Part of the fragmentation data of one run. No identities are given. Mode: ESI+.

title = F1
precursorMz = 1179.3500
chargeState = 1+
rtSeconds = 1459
质荷比;相对强度
1129.248;19
1130.129;100

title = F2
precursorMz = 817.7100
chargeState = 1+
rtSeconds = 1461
质荷比;相对强度
184.044;100
185.042;32
186.045;10
799.675;34

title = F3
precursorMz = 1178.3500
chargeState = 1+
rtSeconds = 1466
质荷比;相对强度
906.432;6
907.248;6
1127.058;5
1128.507;38
1129.221;100

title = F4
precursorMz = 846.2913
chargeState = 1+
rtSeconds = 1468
质荷比;相对强度
147.066;15
149.045;48
167.056;4
184.073;14
207.032;25
209.011;4
221.084;100
225.043;60
239.095;30
281.051;40
295.103;21
299.062;24
355.070;11
369.122;6

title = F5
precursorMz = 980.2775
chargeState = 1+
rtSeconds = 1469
质荷比;相对强度
147.066;22
149.045;63
207.033;21
221.085;81
225.043;49
239.095;25
281.051;100
285.010;25
299.062;64
341.018;86
355.070;78
359.029;54
415.037;45
429.089;22

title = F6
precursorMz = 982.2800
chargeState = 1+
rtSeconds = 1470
质荷比;相对强度
149.045;77
221.085;84
225.043;54
281.052;100
282.052;29
299.062;57
341.018;80
342.019;30
343.016;29
355.071;61
356.072;29
357.068;28
359.029;54
415.037;28

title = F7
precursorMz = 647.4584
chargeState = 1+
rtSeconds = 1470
质荷比;相对强度
147.117;1
189.164;1
291.115;1
347.178;6
385.230;2
403.241;2
441.293;15
442.296;2
591.397;4
592.402;1
647.460;100

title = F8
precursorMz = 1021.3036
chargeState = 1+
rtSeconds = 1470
质荷比;相对强度
352.294;37
388.389;38
430.284;38
617.269;39
670.579;63
711.305;100
838.793;38
845.535;41
933.915;65
936.565;46
961.718;90
1003.039;47
1003.964;50
1012.805;71

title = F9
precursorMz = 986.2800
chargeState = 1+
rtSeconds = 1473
质荷比;相对强度
281.010;58
281.997;46
282.993;86
283.977;34
342.974;39
357.003;51
358.986;28
430.007;46
431.023;100
432.012;79
433.003;83
505.033;57
506.038;52
507.022;66

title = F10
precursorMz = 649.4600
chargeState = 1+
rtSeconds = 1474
质荷比;相对强度
347.075;5
348.162;7
385.152;6
386.156;11
387.144;7
441.196;33
442.218;100
443.187;71
592.354;20
593.318;44

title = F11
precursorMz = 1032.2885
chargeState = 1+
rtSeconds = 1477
质荷比;相对强度
428.223;31
443.258;38
446.274;26
723.470;38
724.560;22
752.518;35
753.648;27
764.535;24
973.063;36
983.926;25
999.845;100
1000.939;36
1014.831;46
1015.772;76

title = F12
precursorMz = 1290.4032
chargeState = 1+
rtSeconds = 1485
质荷比;相对强度
357.084;15
482.584;13
856.258;28
1073.355;20
1101.827;16
1104.834;16
1116.042;23
1172.676;39
1186.290;30
1190.010;17
1229.859;29
1236.786;57
1237.816;26
1271.593;100

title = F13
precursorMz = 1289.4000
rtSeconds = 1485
质荷比;相对强度
533.384;100
765.982;42
806.658;38
881.774;43
1008.549;66
1018.930;68
1033.936;50
1080.962;63
1127.845;35
1170.886;50
1174.318;41
1223.894;56
1227.848;39
1273.137;49

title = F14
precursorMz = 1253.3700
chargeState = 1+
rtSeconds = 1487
质荷比;相对强度
207.067;7
208.967;6
223.066;8
237.080;100
238.080;38
239.076;34
240.077;10
299.191;6
311.095;7
448.443;6
837.206;7
904.733;6
1045.725;6
1234.218;7

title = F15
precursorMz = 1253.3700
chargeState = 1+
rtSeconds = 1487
质荷比;相对强度
981.128;4
982.283;6
1203.345;21
1204.141;100

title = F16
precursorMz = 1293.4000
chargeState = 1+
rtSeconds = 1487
质荷比;相对强度
265.167;30
503.204;29
627.513;40
633.892;44
1011.942;65
1041.778;100
1060.062;30
1129.390;31
1160.816;39
1230.068;39
1233.020;51
1246.074;35
1251.230;30
1275.115;71

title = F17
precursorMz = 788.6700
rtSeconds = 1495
质荷比;相对强度
489.347;8
490.366;17
491.360;20
492.352;19
493.352;15
597.466;6
598.444;23
599.417;29
753.581;10
770.713;36
771.589;100

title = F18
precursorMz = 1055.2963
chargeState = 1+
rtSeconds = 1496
质荷比;相对强度
147.066;29
149.045;82
221.084;100
225.043;54
239.095;31
281.051;94
285.010;33
299.062;57
341.018;58
355.071;82
356.070;36
357.068;36
359.029;40
415.037;31

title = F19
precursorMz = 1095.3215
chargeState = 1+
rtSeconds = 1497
质荷比;相对强度
445.278;16
681.641;26
769.960;15
787.798;18
835.916;17
859.133;40
882.800;26
1023.135;15
1035.641;39
1049.567;16
1060.210;16
1076.062;32
1078.015;45
1079.102;100

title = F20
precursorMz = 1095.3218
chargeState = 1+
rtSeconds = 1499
质荷比;相对强度
719.507;29
750.686;75
785.620;100
786.409;37
813.534;28
836.078;26
951.938;34
994.056;29
1009.489;29
1034.055;23
1034.867;33
1059.803;27
1076.926;26
1077.843;91

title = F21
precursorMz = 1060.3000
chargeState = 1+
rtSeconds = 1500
质荷比;相对强度
281.104;32
282.059;31
283.038;47
355.032;54
356.056;60
357.026;100
358.125;59
359.059;48
431.060;46
432.054;34
433.029;30
505.094;40
506.054;31
507.106;32

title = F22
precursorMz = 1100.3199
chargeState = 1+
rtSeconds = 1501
质荷比;相对强度
429.070;30
433.238;28
679.302;34
789.623;48
915.117;36
926.047;32
1001.973;40
1012.988;57
1040.147;31
1051.125;35
1055.269;30
1065.638;54
1081.913;100
1082.716;38

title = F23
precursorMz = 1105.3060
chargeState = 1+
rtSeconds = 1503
质荷比;相对强度
117.968;59
198.840;60
245.853;68
306.714;58
330.173;59
361.376;61
423.839;78
465.489;100
523.665;69
539.521;66
586.030;63
597.146;65
656.838;76
709.474;73

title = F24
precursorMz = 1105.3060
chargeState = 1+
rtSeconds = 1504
质荷比;相对强度
465.446;20
759.437;44
760.528;100
761.555;69
1017.852;15
1019.799;15
1020.501;12
1044.804;15
1045.669;20
1046.834;26
1074.882;25
1086.419;12
1087.033;64
1087.842;42

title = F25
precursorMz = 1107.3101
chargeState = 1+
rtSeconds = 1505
质荷比;相对强度
762.388;23
1018.825;14
1019.844;27
1045.960;20
1047.220;36
1047.943;42
1049.118;22
1061.028;22
1071.932;22
1074.756;29
1075.867;22
1077.672;15
1088.805;100
1089.806;79

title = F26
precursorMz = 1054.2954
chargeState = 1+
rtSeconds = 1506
质荷比;相对强度
147.066;30
149.045;89
221.084;89
225.043;70
281.051;98
282.051;38
285.011;40
299.062;55
341.018;63
342.019;27
355.070;100
356.071;43
359.029;50
415.036;26

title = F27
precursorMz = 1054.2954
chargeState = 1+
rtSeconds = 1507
质荷比;相对强度
147.066;25
149.045;64
207.033;21
221.084;100
225.043;48
239.095;26
266.999;25
281.051;94
285.010;38
299.062;62
341.018;71
355.070;97
359.028;45
415.037;35

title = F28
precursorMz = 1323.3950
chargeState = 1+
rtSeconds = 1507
质荷比;相对强度
163.060;5
223.064;10
237.079;100
238.080;17
239.077;10
287.117;4
311.093;5
1087.643;5

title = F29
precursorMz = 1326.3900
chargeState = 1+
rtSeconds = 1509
质荷比;相对强度
1055.304;9
1276.586;45
1277.373;100

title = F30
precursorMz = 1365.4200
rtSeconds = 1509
质荷比;相对强度
575.364;45
746.704;49
889.615;52
963.794;53
1004.686;77
1058.721;49
1109.976;53
1245.476;66
1264.159;65
1277.398;82
1279.238;100
1322.645;64
1337.986;66
1347.916;80

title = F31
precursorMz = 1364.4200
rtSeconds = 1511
质荷比;相对强度
884.353;45
1030.030;29
1094.644;45
1123.788;64
1186.112;33
1204.058;30
1219.890;48
1276.819;30
1279.869;35
1289.385;72
1300.067;39
1303.507;43
1346.753;100
1349.146;45

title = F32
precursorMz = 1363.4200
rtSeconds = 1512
质荷比;相对强度
1056.202;34
1096.287;26
1140.764;27
1214.907;26
1216.909;35
1278.698;49
1302.986;48
1304.211;71
1305.216;38
1331.353;27
1333.855;35
1345.113;70
1345.849;100
1355.145;25

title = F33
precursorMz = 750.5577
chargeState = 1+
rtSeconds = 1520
质荷比;相对强度
157.190;5
211.924;4
264.270;10
306.893;4
334.219;4
432.352;71
433.354;100
434.356;18
450.359;10
451.364;10
493.371;10
567.518;5
641.575;7
704.892;5

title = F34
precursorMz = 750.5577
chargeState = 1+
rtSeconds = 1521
质荷比;相对强度
390.233;12
432.227;69
433.260;100
434.292;25
591.386;9
626.475;14
671.547;32
672.437;12
690.465;15
692.448;9
715.597;31
731.529;30
732.528;41
733.573;35

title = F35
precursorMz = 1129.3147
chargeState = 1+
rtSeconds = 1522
质荷比;相对强度
149.045;74
221.084;100
225.043;64
239.095;24
267.000;30
281.051;78
282.052;26
285.010;39
299.062;54
341.018;66
342.017;27
355.070;86
356.071;36
359.029;58

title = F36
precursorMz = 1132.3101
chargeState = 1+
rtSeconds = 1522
质荷比;相对强度
149.045;90
221.084;100
223.081;35
225.043;77
281.051;85
283.049;40
299.062;49
341.018;50
342.019;41
343.015;53
355.070;57
356.071;37
357.068;57
359.031;40

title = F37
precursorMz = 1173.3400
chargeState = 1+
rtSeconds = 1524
质荷比;相对强度
344.109;10
450.311;24
485.318;16
668.305;24
669.358;48
767.467;35
869.885;6
920.552;16
940.898;11
982.507;11
1054.847;24
1085.650;16
1088.589;100
1095.651;13

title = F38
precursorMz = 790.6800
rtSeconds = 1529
质荷比;相对强度
490.330;10
491.333;18
492.353;27
493.357;25
494.353;11
495.352;8
599.432;6
600.448;26
601.433;35
755.577;10
772.572;24
773.565;100

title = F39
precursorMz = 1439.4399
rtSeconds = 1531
质荷比;相对强度
517.354;81
535.647;30
628.314;33
733.879;32
1087.810;33
1175.292;32
1309.223;30
1373.935;36
1377.219;29
1386.474;38
1390.654;37
1408.262;53
1421.277;100
1422.167;42

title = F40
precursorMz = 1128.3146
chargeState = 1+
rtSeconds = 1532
质荷比;相对强度
149.045;72
207.032;30
221.084;100
225.043;56
239.096;31
281.051;99
285.010;38
299.062;65
341.018;71
342.018;29
355.069;93
356.072;31
359.029;50
400.985;31

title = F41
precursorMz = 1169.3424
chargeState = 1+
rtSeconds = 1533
质荷比;相对强度
519.523;15
843.696;18
850.575;14
921.963;17
937.938;19
997.523;17
1013.700;16
1024.057;15
1083.196;17
1112.243;26
1114.596;14
1135.458;18
1152.110;100
1152.796;38

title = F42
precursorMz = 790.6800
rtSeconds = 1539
质荷比;相对强度
489.255;8
490.300;18
491.319;18
492.333;10
493.329;18
494.327;23
495.335;19
600.436;17
601.413;31
602.426;5
603.408;8
755.521;15
772.500;11
773.551;100

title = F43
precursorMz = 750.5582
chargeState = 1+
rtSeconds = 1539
质荷比;相对强度
451.305;45
453.325;100
463.296;9
465.315;27
467.291;4
477.334;20
479.318;6
491.327;63
561.380;63
575.390;16
589.426;24
603.455;11
715.498;4
733.541;17

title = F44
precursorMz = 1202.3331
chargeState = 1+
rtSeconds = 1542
质荷比;相对强度
149.045;73
207.032;27
221.084;100
225.043;78
266.999;27
281.051;75
282.051;29
285.011;29
299.062;60
341.018;66
342.018;31
355.070;60
356.070;31
359.029;55

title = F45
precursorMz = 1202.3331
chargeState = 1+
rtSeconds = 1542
质荷比;相对强度
147.066;31
149.045;67
207.033;29
221.085;100
225.043;75
239.096;23
266.999;30
281.051;98
285.010;40
299.061;71
341.018;89
355.070;86
359.029;63
415.037;30

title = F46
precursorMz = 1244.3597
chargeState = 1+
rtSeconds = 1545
质荷比;相对强度
645.338;9
882.649;30
894.709;5
895.755;45
1054.026;12
1069.552;10
1130.130;8
1156.034;11
1186.116;9
1207.003;36
1207.854;20
1226.208;55
1227.021;100

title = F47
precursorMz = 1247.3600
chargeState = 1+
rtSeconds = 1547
质荷比;相对强度
566.493;23
643.601;72
677.526;41
899.744;13
941.651;21
946.966;22
966.580;26
1058.156;57
1199.846;93
1201.010;29
1209.917;57
1228.751;100
1230.189;28

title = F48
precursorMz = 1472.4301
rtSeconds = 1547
质荷比;相对强度
355.190;5
885.579;4
978.405;6
1199.056;8
1201.391;8
1404.816;9
1411.961;11
1422.510;55
1423.319;100
1454.299;18

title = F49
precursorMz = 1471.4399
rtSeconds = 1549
质荷比;相对强度
1200.185;12
1407.543;5
1413.792;10
1421.564;28
1422.339;100
1452.853;5
1453.490;9

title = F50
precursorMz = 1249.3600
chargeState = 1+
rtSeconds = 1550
质荷比;相对强度
371.154;28
383.036;32
751.509;19
820.624;27
899.720;37
962.984;19
1110.960;32
1188.882;49
1190.126;46
1200.130;36
1210.032;19
1228.710;24
1230.887;49
1231.818;100

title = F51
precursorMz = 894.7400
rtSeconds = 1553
质荷比;相对强度
595.390;5
596.425;16
597.417;25
598.411;26
599.397;27
859.586;8
876.790;15
877.625;100

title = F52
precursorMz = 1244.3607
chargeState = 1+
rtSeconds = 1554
质荷比;相对强度
897.604;100
941.723;7
973.431;12
998.979;8
1058.874;9
1076.961;8
1171.175;11
1189.979;19
1202.205;13
1207.782;18
1209.818;15
1212.465;8
1226.782;63
1228.043;29

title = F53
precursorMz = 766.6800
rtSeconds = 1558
质荷比;相对强度
465.311;36
466.331;96
467.316;100
468.327;59
469.320;52
491.360;22
492.356;60
493.329;57
575.451;11
576.438;50
577.424;78
604.448;19
605.439;37
749.528;38

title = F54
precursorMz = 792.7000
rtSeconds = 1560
质荷比;相对强度
491.402;20
492.424;57
493.422;70
494.406;60
495.394;50
601.511;15
602.545;60
603.503;100
757.647;12
774.688;15
775.654;89

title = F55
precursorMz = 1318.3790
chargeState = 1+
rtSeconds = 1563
质荷比;相对强度
796.572;17
938.966;100
978.833;34
994.152;51
1239.050;74
1260.615;72
1267.890;30
1283.144;15
1285.882;73
1301.402;94

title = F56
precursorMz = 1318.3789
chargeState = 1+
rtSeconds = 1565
质荷比;相对强度
676.482;21
924.490;56
1110.838;10
1127.981;6
1231.460;8
1241.134;4
1257.115;45
1266.059;13
1266.709;14
1299.813;22
1312.700;100

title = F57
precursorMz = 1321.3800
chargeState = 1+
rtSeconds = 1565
质荷比;相对强度
522.048;8
921.673;12
1005.763;8
1036.183;22
1061.010;11
1067.709;20
1069.931;16
1122.800;11
1232.306;5
1261.222;46
1261.844;9
1283.139;53
1303.405;100

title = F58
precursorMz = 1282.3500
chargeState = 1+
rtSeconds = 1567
质荷比;相对强度
281.013;38
341.036;35
343.029;42
355.026;76
356.019;55
357.008;85
358.045;45
429.099;57
430.010;49
431.096;100
432.049;39
433.085;35
505.083;52
507.026;43

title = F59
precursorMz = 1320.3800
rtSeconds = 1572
质荷比;相对强度
557.404;32
603.445;33
611.642;22
755.762;23
860.388;22
1000.960;25
1161.155;24
1218.244;30
1260.176;90
1263.291;30
1269.102;40
1283.942;49
1301.817;50
1303.007;100

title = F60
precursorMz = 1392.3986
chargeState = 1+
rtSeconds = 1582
质荷比;相对强度
667.611;25
867.965;26
1112.806;36
1270.227;6
1327.392;24
1361.942;59
1375.104;100

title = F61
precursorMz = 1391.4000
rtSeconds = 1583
质荷比;相对强度
577.116;5
706.649;10
876.156;8
1078.098;12
1101.859;21
1137.487;13
1179.123;8
1295.018;15
1304.795;15
1314.205;10
1326.026;16
1374.133;100

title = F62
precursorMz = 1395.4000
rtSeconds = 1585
质荷比;相对强度
715.030;28
995.805;48
1143.855;20
1160.821;23
1265.055;17
1277.871;29
1295.095;21
1333.894;47
1342.042;31
1349.765;21
1350.427;44
1351.558;67
1358.060;80
1377.106;100

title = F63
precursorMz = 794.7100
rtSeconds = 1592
质荷比;相对强度
493.361;35
494.376;100
495.372;84
522.394;5
523.422;5
549.494;4
577.453;4
603.478;8
604.493;34
605.490;58
776.751;4
777.622;26

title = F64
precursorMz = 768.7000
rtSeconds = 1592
质荷比;相对强度
467.399;37
468.389;92
469.386;68
493.431;32
494.410;92
495.393;88
496.468;4
523.514;5
551.436;5
577.506;14
578.513;63
579.489;100
750.638;6
751.619;23

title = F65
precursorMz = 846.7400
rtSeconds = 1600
质荷比;相对强度
546.421;5
547.448;15
548.412;32
549.395;34
550.401;5
551.393;4
574.443;8
575.416;8
599.442;6
600.465;24
601.451;32
811.608;10
828.780;6
829.613;100

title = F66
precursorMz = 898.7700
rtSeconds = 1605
质荷比;相对强度
598.482;5
599.514;17
600.512;35
601.474;31
602.485;4
863.763;5
880.777;25
881.684;100

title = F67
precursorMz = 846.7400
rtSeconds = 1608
质荷比;相对强度
546.364;10
547.393;13
548.392;11
549.404;24
550.403;28
551.403;27
572.409;13
573.406;18
574.408;9
575.400;12
600.432;14
601.414;20
811.615;17
829.566;100

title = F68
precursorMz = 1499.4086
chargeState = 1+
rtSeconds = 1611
质荷比;相对强度
325.164;21
326.067;5
340.993;24
341.951;10
355.048;41
356.168;13
415.114;6
429.026;100
430.157;35
503.088;46
504.014;9
834.842;9
873.294;19
1482.018;22

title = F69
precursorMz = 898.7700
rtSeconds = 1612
质荷比;相对强度
597.455;5
598.481;16
599.494;21
600.492;18
601.514;22
602.494;15
603.494;16
863.713;8
880.889;14
881.711;100

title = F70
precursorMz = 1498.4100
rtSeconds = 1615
质荷比;相对强度
324.995;30
341.067;17
355.004;66
369.234;27
415.027;13
428.917;100
503.041;42
650.894;29
935.701;12
1192.062;17
1242.945;13
1464.688;28
1480.097;31
1481.113;15

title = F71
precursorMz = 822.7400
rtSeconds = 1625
质荷比;相对强度
521.410;34
522.405;97
523.377;100
524.394;34
525.397;35
548.417;60
549.422;76
550.426;57
551.401;62
576.421;49
577.425;69
579.444;17
605.451;25
805.592;47

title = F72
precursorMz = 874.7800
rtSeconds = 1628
质荷比;相对强度
573.434;14
574.454;43
575.462;59
576.457;45
577.449;42
600.468;7
601.492;19
602.490;43
603.461;49
839.693;11
856.694;9
857.681;100

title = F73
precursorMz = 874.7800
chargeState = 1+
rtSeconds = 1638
质荷比;相对强度
574.446;11
575.469;20
576.465;20
577.471;27
578.479;14
579.475;12
599.440;7
600.482;25
601.468;31
839.622;12
857.618;100

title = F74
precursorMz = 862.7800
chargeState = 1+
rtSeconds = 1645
质荷比;相对强度
561.487;13
562.449;45
563.478;62
564.482;68
565.455;69
575.463;13
576.459;25
577.461;28
588.485;34
589.453;35
602.475;48
603.471;67
827.698;16
845.697;100

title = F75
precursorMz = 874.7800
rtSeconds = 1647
质荷比;相对强度
551.499;6
552.497;9
553.553;7
573.401;6
574.472;13
575.468;25
576.508;15
577.502;30
578.515;25
579.508;26
600.481;24
601.472;36
839.708;12
857.681;100

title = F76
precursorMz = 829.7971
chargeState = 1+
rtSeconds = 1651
质荷比;相对强度
94.871;6
95.085;11
149.970;6
225.222;9
272.299;11
448.455;7
523.473;49
558.530;5
570.548;100
590.811;6
630.664;5
660.976;6
767.550;6
799.710;6

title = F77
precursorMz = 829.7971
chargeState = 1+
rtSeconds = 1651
质荷比;相对强度
523.534;61
524.445;17
570.588;100
571.330;47
812.694;7

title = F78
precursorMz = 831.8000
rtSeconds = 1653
质荷比;相对强度
95.085;4
225.221;7
226.224;5
272.296;4
523.472;13
524.476;40
525.479;38
570.547;22
571.551;80
572.554;100

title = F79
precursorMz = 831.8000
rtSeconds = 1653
质荷比;相对强度
523.483;11
524.467;34
525.437;34
570.566;26
571.545;86
572.506;100
575.463;5
814.721;10

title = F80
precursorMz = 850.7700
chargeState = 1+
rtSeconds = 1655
质荷比;相对强度
549.494;31
550.510;94
551.472;100
552.485;6
553.547;5
575.511;15
576.528;53
577.530;69
578.555;35
579.528;39
603.552;6
604.557;20
605.537;32
833.749;30

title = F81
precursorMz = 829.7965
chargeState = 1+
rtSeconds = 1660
质荷比;相对强度
95.085;7
109.101;5
225.222;10
272.297;7
523.472;45
570.548;100

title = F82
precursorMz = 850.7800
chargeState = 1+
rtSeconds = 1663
质荷比;相对强度
549.483;9
550.504;24
551.471;42
552.505;64
553.469;64
575.540;24
576.483;79
577.465;100
578.481;12
579.465;14
604.533;6
605.465;8
833.623;14

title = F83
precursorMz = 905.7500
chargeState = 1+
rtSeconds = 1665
质荷比;相对强度
599.458;11
601.499;9
603.509;11
604.489;6
605.491;6
621.455;31
623.478;100
624.491;10
625.471;74
626.448;7
627.495;9
649.461;15
887.737;8
888.682;4

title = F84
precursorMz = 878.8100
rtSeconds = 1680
质荷比;相对强度
577.508;33
578.491;100
579.414;85
603.471;14
604.490;51
605.446;52
860.734;4
861.669;19

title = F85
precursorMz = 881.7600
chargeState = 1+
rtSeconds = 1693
质荷比;相对强度
577.501;9
579.498;3
597.483;13
598.634;3
599.481;70
600.467;8
601.487;10
603.526;7
625.490;64
626.491;8
881.748;100

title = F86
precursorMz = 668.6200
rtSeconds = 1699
质荷比;相对强度
369.322;35
370.359;100
371.347;66
651.613;8

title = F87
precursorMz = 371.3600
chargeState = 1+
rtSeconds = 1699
质荷比;相对强度
162.081;47
204.129;47
216.172;45
230.154;39
234.181;50
243.206;48
244.174;100
245.188;51
258.189;56
259.225;45
260.189;71
274.223;43
288.219;59
289.206;43

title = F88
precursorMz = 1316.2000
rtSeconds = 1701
质荷比;相对强度
592.393;11
1037.886;8
1128.075;24
1182.890;12
1183.853;14
1184.970;5
1194.738;12
1297.889;45
1299.026;100

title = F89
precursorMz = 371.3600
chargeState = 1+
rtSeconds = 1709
质荷比;相对强度
136.098;47
148.084;48
162.129;76
190.140;52
204.245;52
234.196;58
244.165;100
245.201;83
258.299;43
259.217;56
260.227;49
261.306;58
288.262;50
289.350;68

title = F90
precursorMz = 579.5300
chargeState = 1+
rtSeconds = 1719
质荷比;相对强度
123.044;18
136.991;20
151.019;16
165.034;14
221.146;14
239.155;100
240.120;12
248.232;10
249.199;16
265.134;37
266.181;32
267.165;71
313.197;10
322.258;8

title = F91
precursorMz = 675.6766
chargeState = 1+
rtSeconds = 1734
质荷比;相对强度
123.926;16
147.116;14
160.150;14
262.312;17
305.245;96
306.249;100
307.251;47
356.912;14
369.350;29
370.353;23
371.365;21
448.222;13
465.416;16
472.988;12

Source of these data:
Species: Homo sapiens
MS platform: LTQ Velos ETD
Study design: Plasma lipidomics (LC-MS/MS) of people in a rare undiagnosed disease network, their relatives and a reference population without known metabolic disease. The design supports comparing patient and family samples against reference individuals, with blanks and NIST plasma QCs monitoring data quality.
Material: blood plasma
Method: LC-MS/MS lipidomics positive mode
Clinical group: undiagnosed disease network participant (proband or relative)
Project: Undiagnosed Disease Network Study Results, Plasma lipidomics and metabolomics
